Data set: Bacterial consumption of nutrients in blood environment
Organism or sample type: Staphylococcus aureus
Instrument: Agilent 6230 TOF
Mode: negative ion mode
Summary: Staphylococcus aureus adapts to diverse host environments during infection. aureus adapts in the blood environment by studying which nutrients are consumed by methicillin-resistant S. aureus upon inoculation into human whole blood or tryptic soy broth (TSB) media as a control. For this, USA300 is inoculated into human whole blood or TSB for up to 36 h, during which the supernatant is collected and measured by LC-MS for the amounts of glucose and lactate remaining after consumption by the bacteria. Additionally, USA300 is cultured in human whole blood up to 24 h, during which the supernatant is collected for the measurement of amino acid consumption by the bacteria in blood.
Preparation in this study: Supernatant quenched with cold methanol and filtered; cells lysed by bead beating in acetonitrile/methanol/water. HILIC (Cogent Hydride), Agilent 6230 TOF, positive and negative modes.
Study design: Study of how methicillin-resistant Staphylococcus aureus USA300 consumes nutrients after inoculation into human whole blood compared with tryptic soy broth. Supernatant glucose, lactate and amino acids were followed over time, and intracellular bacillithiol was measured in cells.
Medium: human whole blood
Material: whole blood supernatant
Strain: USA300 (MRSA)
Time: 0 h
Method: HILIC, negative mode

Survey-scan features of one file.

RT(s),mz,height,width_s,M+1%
663,330.077,1.0e5,14,14
665,216.933,1.3e5,65,-
675,302.100,8.0e4,6,14
675,126.986,6.4e4,142,-
678,134.864,6.5e4,51,-
679,180.972,6.5e5,82,-
682,132.867,6.4e4,51,-
683,316.946,4.4e4,72,-
687,102.956,7.0e4,110,-
699,154.061,9.7e5,7,9
699,290.036,5.7e5,8,11
699,222.048,4.1e5,15,13
699,268.054,2.9e5,6,12
699,331.112,2.1e5,5,16
699,239.039,1.4e5,7,10
699,309.129,8.2e4,3,-
699,306.010,4.3e4,15,-
700,308.133,9.3e4,6,-
703,309.078,9.3e4,14,-
703,199.069,4.7e4,12,-
705,267.056,1.8e5,13,-
706,119.035,4.6e5,135,-
706,216.059,4.4e4,11,-
707,213.084,1.2e5,15,-
707,299.168,1.1e5,6,14
708,281.072,6.9e5,14,11
708,307.150,1.1e5,14,-
709,341.191,4.4e4,10,19
710,173.103,2.2e5,14,9
710,287.096,5.6e4,14,14
714,313.184,2.2e5,13,18
714,241.091,1.4e5,18,-
715,230.074,2.1e5,14,-
715,212.964,2.0e5,18,-
715,145.097,8.5e4,14,-
715,204.966,6.6e4,34,-
718,248.960,1.0e6,69,5
718,233.028,6.6e5,74,11
718,270.955,6.2e4,31,14
718,254.960,5.9e4,35,15
719,142.981,3.9e5,28,7
719,140.985,1.4e5,77,8
719,208.972,9.6e4,22,9
719,311.167,4.3e4,145,22
720,210.968,5.6e5,20,8
720,80.975,3.8e5,126,1
721,61.989,5.6e5,16,-
721,132.867,7.6e4,10,-
722,197.962,3.4e5,16,3
722,129.975,1.4e5,10,-
722,146.967,1.2e5,13,-
722,134.865,7.9e4,9,-
722,132.952,4.5e4,9,-
723,170.943,6.4e4,13,-
724,982.989,1.3e5,35,24
726,160.841,1.2e5,7,4
727,170.863,1.6e5,5,-
727,172.860,1.1e5,4,-
728,158.978,1.4e5,47,-
734,288.935,9.8e4,34,22
736,170.832,3.9e5,28,6
736,168.834,2.6e5,28,-
737,174.827,1.5e5,28,-
738,176.826,4.3e4,27,-
742,434.870,5.4e4,34,13
744,180.861,2.6e5,26,10
744,178.863,2.3e5,26,-
744,304.912,1.5e5,37,8
744,136.870,1.1e5,28,7
744,134.872,9.6e4,28,-
744,184.856,7.0e4,25,-
745,188.892,4.9e4,13,-
754,174.954,4.2e5,57,5
754,178.974,6.5e4,34,-
756,232.950,7.0e4,45,8
757,206.967,7.6e4,33,-
761,180.972,5.5e5,31,4
762,152.977,9.1e4,30,-
764,154.973,4.3e5,29,3
767,230.955,3.5e5,33,-
767,214.960,2.8e5,29,9
767,282.936,7.7e4,46,-
767,128.973,7.5e4,24,-
767,240.954,5.5e4,33,13
768,204.956,1.7e5,42,-
768,188.960,1.4e5,27,-
768,290.941,6.0e4,40,-
769,264.942,2.1e5,29,14
769,256.948,7.4e4,38,-
774,280.937,1.1e5,33,-
779,160.841,4.6e4,20,-
779,162.838,4.5e4,19,-
781,238.943,7.0e4,30,-
781,254.940,4.4e4,25,15
783,298.936,5.7e4,41,-
784,274.947,4.4e4,37,18
785,222.951,6.8e4,30,-
824,155.007,6.7e4,247,-
968,96.960,1.2e5,203,-
